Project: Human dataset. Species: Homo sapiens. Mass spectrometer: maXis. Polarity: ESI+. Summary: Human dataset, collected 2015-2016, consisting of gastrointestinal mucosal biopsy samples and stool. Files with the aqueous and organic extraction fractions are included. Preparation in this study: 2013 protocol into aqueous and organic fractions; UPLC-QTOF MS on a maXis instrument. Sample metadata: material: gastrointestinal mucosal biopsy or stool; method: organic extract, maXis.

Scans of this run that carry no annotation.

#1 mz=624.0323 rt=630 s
mz:331.9525 ab:20
mz:393.9694 ab:39
mz:415.9709 ab:21
mz:455.9856 ab:23
mz:475.9924 ab:39
mz:477.9871 ab:48
mz:540.0042 ab:113
mz:558.0139 ab:46
mz:622.0289 ab:1000
mz:624.0321 ab:24

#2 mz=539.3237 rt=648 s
mz:126.0526 ab:64
mz:128.0399 ab:74
mz:135.1167 ab:68
mz:162.9082 ab:79
mz:163.0147 ab:64
mz:164.1206 ab:81
mz:175.0007 ab:70
mz:215.0253 ab:81
mz:240.0310 ab:71
mz:275.8839 ab:62
mz:282.0357 ab:102
mz:285.8172 ab:69
mz:313.1867 ab:91
mz:354.1826 ab:79
mz:369.7590 ab:124
mz:376.8564 ab:64
mz:398.8666 ab:71
mz:419.2519 ab:74
mz:441.8358 ab:64
mz:444.2667 ab:71
mz:478.3401 ab:103
mz:539.3241 ab:1000

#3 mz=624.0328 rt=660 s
mz:393.9690 ab:42
mz:413.9759 ab:34
mz:415.9710 ab:23
mz:455.9866 ab:34
mz:475.9938 ab:32
mz:477.9879 ab:75
mz:540.0056 ab:133
mz:541.0076 ab:23
mz:558.0150 ab:55
mz:622.0286 ab:1000
mz:624.0334 ab:25

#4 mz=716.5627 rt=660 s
mz:184.0731 ab:530
mz:185.0734 ab:32
mz:247.2399 ab:74
mz:252.2670 ab:199
mz:253.2687 ab:64
mz:264.2680 ab:1000
mz:265.2712 ab:194
mz:266.2758 ab:67
mz:272.2547 ab:111
mz:273.2555 ab:34
mz:282.2798 ab:152
mz:292.2606 ab:31
mz:321.2219 ab:33
mz:506.4924 ab:89
mz:507.4934 ab:49
mz:518.4913 ab:346
mz:519.4938 ab:114
mz:520.5042 ab:102
mz:536.5031 ab:261
mz:537.5045 ab:83
mz:698.5511 ab:58
mz:699.5509 ab:39

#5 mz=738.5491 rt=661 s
mz:158.9618 ab:48
mz:162.9107 ab:44
mz:173.1308 ab:40
mz:184.0731 ab:270
mz:185.0768 ab:69
mz:198.0165 ab:44
mz:203.1485 ab:53
mz:336.1804 ab:45
mz:339.8679 ab:42
mz:342.3018 ab:41
mz:381.2837 ab:43
mz:387.0654 ab:42
mz:459.8551 ab:64
mz:501.1052 ab:67
mz:505.3413 ab:43
mz:518.2474 ab:48
mz:559.4769 ab:42
mz:611.5799 ab:43
mz:652.3147 ab:42
mz:701.0992 ab:41
mz:735.6252 ab:44
mz:738.5455 ab:1000

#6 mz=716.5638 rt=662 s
mz:184.0733 ab:367
mz:247.2439 ab:32
mz:252.2676 ab:232
mz:253.2733 ab:40
mz:264.2685 ab:1000
mz:265.2708 ab:239
mz:266.2752 ab:29
mz:272.2594 ab:59
mz:282.2785 ab:128
mz:283.2815 ab:62
mz:506.4901 ab:70
mz:507.4954 ab:41
mz:508.5028 ab:44
mz:518.4899 ab:263
mz:519.4929 ab:107
mz:520.5031 ab:68
mz:536.5020 ab:167
mz:536.5582 ab:28
mz:537.5012 ab:89
mz:538.5085 ab:31
mz:698.5584 ab:53
mz:699.5614 ab:39

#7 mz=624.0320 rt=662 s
mz:289.9424 ab:21
mz:331.9527 ab:20
mz:393.9698 ab:38
mz:413.9763 ab:24
mz:415.9720 ab:25
mz:455.9868 ab:26
mz:475.9919 ab:28
mz:477.9886 ab:67
mz:540.0045 ab:136
mz:541.0089 ab:22
mz:558.0143 ab:49
mz:622.0290 ab:1000
mz:624.0325 ab:24

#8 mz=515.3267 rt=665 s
mz:126.9759 ab:62
mz:156.9856 ab:60
mz:197.0319 ab:204
mz:223.9775 ab:56
mz:233.0911 ab:60
mz:253.0969 ab:62
mz:274.9503 ab:62
mz:290.0941 ab:55
mz:291.0759 ab:390
mz:292.0818 ab:61
mz:332.6944 ab:61
mz:347.1413 ab:764
mz:347.1883 ab:58
mz:348.1464 ab:256
mz:349.1448 ab:79
mz:403.2019 ab:1000
mz:404.2072 ab:333
mz:405.2066 ab:91
mz:459.2658 ab:311
mz:460.2689 ab:159
mz:503.3281 ab:58
mz:515.3285 ab:107

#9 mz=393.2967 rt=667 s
mz:124.9991 ab:110
mz:145.0155 ab:88
mz:149.0230 ab:1000
mz:150.0279 ab:240
mz:152.0391 ab:87
mz:155.0415 ab:159
mz:156.9831 ab:132
mz:167.0364 ab:106
mz:169.0540 ab:113
mz:170.9969 ab:101
mz:173.0096 ab:139
mz:184.0715 ab:109
mz:185.0125 ab:94
mz:187.0228 ab:122
mz:191.0191 ab:129
mz:199.0178 ab:95
mz:209.0841 ab:98
mz:223.1037 ab:88
mz:253.9023 ab:88
mz:257.8003 ab:90
mz:322.2130 ab:88
mz:393.2944 ab:207

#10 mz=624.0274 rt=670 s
mz:331.9512 ab:30
mz:393.9675 ab:46
mz:413.9742 ab:22
mz:415.9680 ab:24
mz:455.9806 ab:35
mz:475.9895 ab:46
mz:477.9848 ab:60
mz:540.0009 ab:158
mz:541.0063 ab:27
mz:558.0112 ab:60
mz:622.0243 ab:1000
mz:624.0281 ab:29

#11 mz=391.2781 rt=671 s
mz:109.1000 ab:114
mz:111.1191 ab:77
mz:117.9620 ab:78
mz:139.0102 ab:102
mz:142.0178 ab:80
mz:149.0222 ab:1000
mz:151.0300 ab:96
mz:152.1558 ab:111
mz:167.0301 ab:153
mz:184.0702 ab:193
mz:225.0363 ab:89
mz:256.0017 ab:114
mz:264.2626 ab:93
mz:265.2594 ab:87
mz:281.1565 ab:83
mz:316.8138 ab:77
mz:329.1989 ab:101
mz:354.1989 ab:84
mz:357.2054 ab:84
mz:389.2509 ab:93
mz:389.3405 ab:161
mz:391.2820 ab:138

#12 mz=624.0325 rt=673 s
mz:331.9545 ab:22
mz:393.9709 ab:35
mz:413.9756 ab:24
mz:415.9695 ab:25
mz:455.9847 ab:43
mz:475.9923 ab:36
mz:477.9882 ab:56
mz:540.0055 ab:133
mz:541.0094 ab:21
mz:558.0148 ab:57
mz:622.0294 ab:1000
mz:624.0320 ab:32

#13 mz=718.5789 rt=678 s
mz:124.9969 ab:27
mz:184.0732 ab:1000
mz:185.0747 ab:24
mz:206.1527 ab:23
mz:211.9407 ab:22
mz:219.1693 ab:21
mz:266.2846 ab:73
mz:272.2581 ab:52
mz:284.2908 ab:135
mz:285.3192 ab:26
mz:293.2795 ab:30
mz:302.3290 ab:20
mz:339.2854 ab:21
mz:434.9516 ab:24
mz:482.9704 ab:21
mz:538.5170 ab:384
mz:539.5185 ab:180
mz:539.5875 ab:21
mz:540.5170 ab:35
mz:556.5226 ab:93
mz:557.5316 ab:29

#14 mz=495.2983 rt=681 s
mz:98.9903 ab:107
mz:113.0580 ab:96
mz:114.0918 ab:105
mz:137.0924 ab:93
mz:151.1116 ab:109
mz:170.9979 ab:105
mz:175.1137 ab:93
mz:181.0500 ab:107
mz:184.0707 ab:237
mz:184.9517 ab:95
mz:186.8842 ab:105
mz:192.1682 ab:107
mz:206.9413 ab:121
mz:222.1162 ab:96
mz:226.0647 ab:114
mz:238.9694 ab:100
mz:253.9783 ab:102
mz:267.9193 ab:105
mz:321.1364 ab:100
mz:362.1879 ab:102
mz:424.7275 ab:107
mz:495.2990 ab:1000

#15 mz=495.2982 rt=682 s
mz:88.0626 ab:56
mz:131.0033 ab:57
mz:139.0426 ab:53
mz:152.1494 ab:50
mz:161.0033 ab:57
mz:179.1054 ab:56
mz:185.0772 ab:50
mz:206.8526 ab:50
mz:206.9927 ab:51
mz:209.9344 ab:56
mz:217.9088 ab:59
mz:220.9563 ab:51
mz:223.8852 ab:54
mz:244.9929 ab:110
mz:253.8484 ab:59
mz:257.1305 ab:60
mz:278.9529 ab:52
mz:329.9336 ab:56
mz:389.6859 ab:55
mz:425.0183 ab:51
mz:493.3837 ab:52
mz:495.2993 ab:1000

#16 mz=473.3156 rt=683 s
mz:76.0655 ab:95
mz:124.9991 ab:87
mz:146.9067 ab:69
mz:184.8922 ab:70
mz:229.0873 ab:73
mz:231.0773 ab:70
mz:241.9378 ab:73
mz:249.0655 ab:368
mz:249.1013 ab:70
mz:250.0653 ab:82
mz:287.2874 ab:78
mz:303.8706 ab:69
mz:305.1304 ab:502
mz:306.1310 ab:81
mz:306.1553 ab:79
mz:307.1330 ab:76
mz:332.9444 ab:78
mz:361.1906 ab:1000
mz:362.1914 ab:314
mz:417.2534 ab:292
mz:418.2104 ab:87
mz:471.3200 ab:69

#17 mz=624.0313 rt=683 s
mz:331.9506 ab:21
mz:393.9694 ab:44
mz:413.9755 ab:20
mz:415.9710 ab:21
mz:455.9877 ab:31
mz:475.9918 ab:33
mz:477.9874 ab:61
mz:540.0048 ab:136
mz:558.0140 ab:43
mz:622.0284 ab:1000
mz:624.0308 ab:26

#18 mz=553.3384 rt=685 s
mz:119.0078 ab:192
mz:133.1047 ab:151
mz:139.1129 ab:149
mz:155.0241 ab:138
mz:184.0767 ab:131
mz:193.9440 ab:144
mz:199.1130 ab:141
mz:231.0802 ab:151
mz:232.1783 ab:136
mz:236.0500 ab:138
mz:280.9049 ab:146
mz:282.8171 ab:141
mz:302.8042 ab:128
mz:331.9403 ab:138
mz:345.2219 ab:174
mz:354.1187 ab:169
mz:385.8303 ab:149
mz:398.0528 ab:128
mz:426.0523 ab:146
mz:483.8925 ab:133
mz:551.3390 ab:128
mz:553.3389 ab:1000

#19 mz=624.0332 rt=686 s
mz:331.9534 ab:21
mz:351.9573 ab:22
mz:393.9687 ab:50
mz:413.9761 ab:23
mz:455.9851 ab:39
mz:475.9929 ab:36
mz:477.9880 ab:65
mz:540.0045 ab:143
mz:541.0053 ab:24
mz:558.0154 ab:57
mz:622.0285 ab:1000
mz:624.0316 ab:23

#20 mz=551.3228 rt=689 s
mz:140.0712 ab:108
mz:167.0878 ab:141
mz:186.0617 ab:90
mz:198.0459 ab:91
mz:223.2047 ab:90
mz:232.0301 ab:90
mz:239.0342 ab:141
mz:251.2581 ab:91
mz:252.9087 ab:91
mz:257.0891 ab:103
mz:263.1288 ab:88
mz:264.2688 ab:136
mz:282.2804 ab:116
mz:322.1132 ab:95
mz:386.1078 ab:109
mz:392.2093 ab:117
mz:464.3607 ab:93
mz:475.6900 ab:88
mz:496.9445 ab:91
mz:504.3374 ab:104
mz:506.3427 ab:85
mz:551.3215 ab:1000

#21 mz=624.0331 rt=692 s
mz:289.9416 ab:21
mz:331.9535 ab:23
mz:393.9678 ab:37
mz:413.9757 ab:32
mz:415.9718 ab:21
mz:455.9846 ab:32
mz:475.9919 ab:35
mz:477.9897 ab:59
mz:540.0058 ab:123
mz:541.0070 ab:20
mz:558.0161 ab:40
mz:622.0291 ab:1000
mz:624.0305 ab:26

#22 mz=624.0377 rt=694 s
mz:331.9562 ab:24
mz:393.9752 ab:30
mz:413.9809 ab:31
mz:415.9775 ab:21
mz:455.9917 ab:26
mz:475.9970 ab:36
mz:477.9939 ab:57
mz:540.0106 ab:144
mz:558.0211 ab:50
mz:622.0360 ab:1000
mz:624.0386 ab:21

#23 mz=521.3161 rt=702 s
mz:104.1060 ab:49
mz:107.9332 ab:45
mz:127.9817 ab:51
mz:169.0312 ab:52
mz:172.9794 ab:55
mz:184.0752 ab:76
mz:211.1002 ab:45
mz:215.0229 ab:46
mz:224.9371 ab:52
mz:228.9767 ab:51
mz:273.0000 ab:51
mz:281.8595 ab:55
mz:296.8371 ab:61
mz:320.0909 ab:45
mz:326.0216 ab:56
mz:345.8719 ab:58
mz:351.2493 ab:73
mz:404.1012 ab:46
mz:444.2720 ab:47
mz:481.2860 ab:103
mz:483.2605 ab:56
mz:521.3144 ab:1000

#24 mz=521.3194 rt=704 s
mz:109.1082 ab:59
mz:112.9999 ab:50
mz:125.0937 ab:58
mz:163.9133 ab:48
mz:184.0804 ab:169
mz:199.0224 ab:48
mz:208.0026 ab:48
mz:217.1574 ab:55
mz:221.0707 ab:47
mz:233.8982 ab:55
mz:242.2123 ab:54
mz:331.2234 ab:49
mz:334.0766 ab:63
mz:334.1165 ab:54
mz:339.2838 ab:55
mz:348.1143 ab:48
mz:379.0586 ab:48
mz:387.0455 ab:48
mz:391.3748 ab:74
mz:419.2231 ab:51
mz:481.3079 ab:51
mz:521.3190 ab:1000

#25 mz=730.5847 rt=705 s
mz:109.1042 ab:96
mz:121.1002 ab:60
mz:135.1190 ab:56
mz:149.1358 ab:54
mz:163.1502 ab:88
mz:177.1661 ab:52
mz:184.0748 ab:283
mz:247.2463 ab:72
mz:265.2545 ab:157
mz:289.2896 ab:45
mz:307.3015 ab:120
mz:309.3038 ab:42
mz:339.2939 ab:1000
mz:340.2976 ab:283
mz:341.2982 ab:35
mz:367.3294 ab:40
mz:368.3267 ab:53
mz:392.2979 ab:135
mz:393.3025 ab:45
mz:441.2659 ab:37
mz:534.5311 ab:39
mz:589.5594 ab:94

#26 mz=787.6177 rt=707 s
mz:109.1031 ab:32
mz:111.1199 ab:26
mz:125.0046 ab:25
mz:155.0099 ab:25
mz:184.0766 ab:1000
mz:185.0812 ab:98
mz:186.0819 ab:33
mz:247.2427 ab:21
mz:265.2567 ab:44
mz:267.2740 ab:71
mz:339.2928 ab:39
mz:341.3109 ab:40
mz:352.2925 ab:81
mz:393.1903 ab:23
mz:603.5392 ab:23
mz:605.5599 ab:499
mz:606.5673 ab:154
mz:785.6221 ab:25
mz:787.6088 ab:27

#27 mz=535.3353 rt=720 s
mz:106.0712 ab:63
mz:137.0566 ab:65
mz:159.0387 ab:67
mz:178.1669 ab:64
mz:184.0761 ab:69
mz:193.0393 ab:73
mz:193.0862 ab:66
mz:253.9050 ab:64
mz:286.9470 ab:95
mz:296.1993 ab:69
mz:308.8142 ab:69
mz:322.2593 ab:63
mz:330.9562 ab:64
mz:336.9352 ab:65
mz:342.3054 ab:63
mz:343.1039 ab:72
mz:381.7924 ab:63
mz:384.9099 ab:66
mz:402.8426 ab:66
mz:502.5622 ab:81
mz:533.4999 ab:75
mz:535.3351 ab:1000

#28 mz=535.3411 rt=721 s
mz:102.0937 ab:28
mz:109.1094 ab:31
mz:116.9722 ab:33
mz:118.0820 ab:32
mz:169.1689 ab:36
mz:189.1205 ab:28
mz:192.9310 ab:27
mz:231.0673 ab:31
mz:237.0429 ab:27
mz:254.2247 ab:27
mz:257.1680 ab:27
mz:263.1345 ab:27
mz:280.7147 ab:28
mz:282.9673 ab:43
mz:318.9812 ab:27
mz:348.9723 ab:35
mz:376.2974 ab:27
mz:424.8761 ab:33
mz:471.3360 ab:29
mz:474.4440 ab:29
mz:515.5242 ab:26
mz:535.3402 ab:1000

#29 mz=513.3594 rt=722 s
mz:147.1201 ab:66
mz:159.0730 ab:66
mz:185.8977 ab:69
mz:251.0683 ab:75
mz:289.1093 ab:66
mz:298.9561 ab:68
mz:307.3244 ab:68
mz:308.1683 ab:70
mz:345.1665 ab:242
mz:346.1724 ab:179
mz:392.0565 ab:75
mz:395.8084 ab:73
mz:401.2315 ab:395
mz:402.2339 ab:186
mz:411.9022 ab:68
mz:417.4436 ab:79
mz:455.2832 ab:84
mz:457.2939 ab:1000
mz:457.3751 ab:70
mz:458.2989 ab:213
mz:473.4141 ab:68
mz:513.3575 ab:241

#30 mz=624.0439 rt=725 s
mz:393.9779 ab:31
mz:455.9951 ab:38
mz:476.0033 ab:34
mz:477.9986 ab:43
mz:540.0155 ab:122
mz:558.0278 ab:45
mz:622.0411 ab:1000
mz:624.0438 ab:26
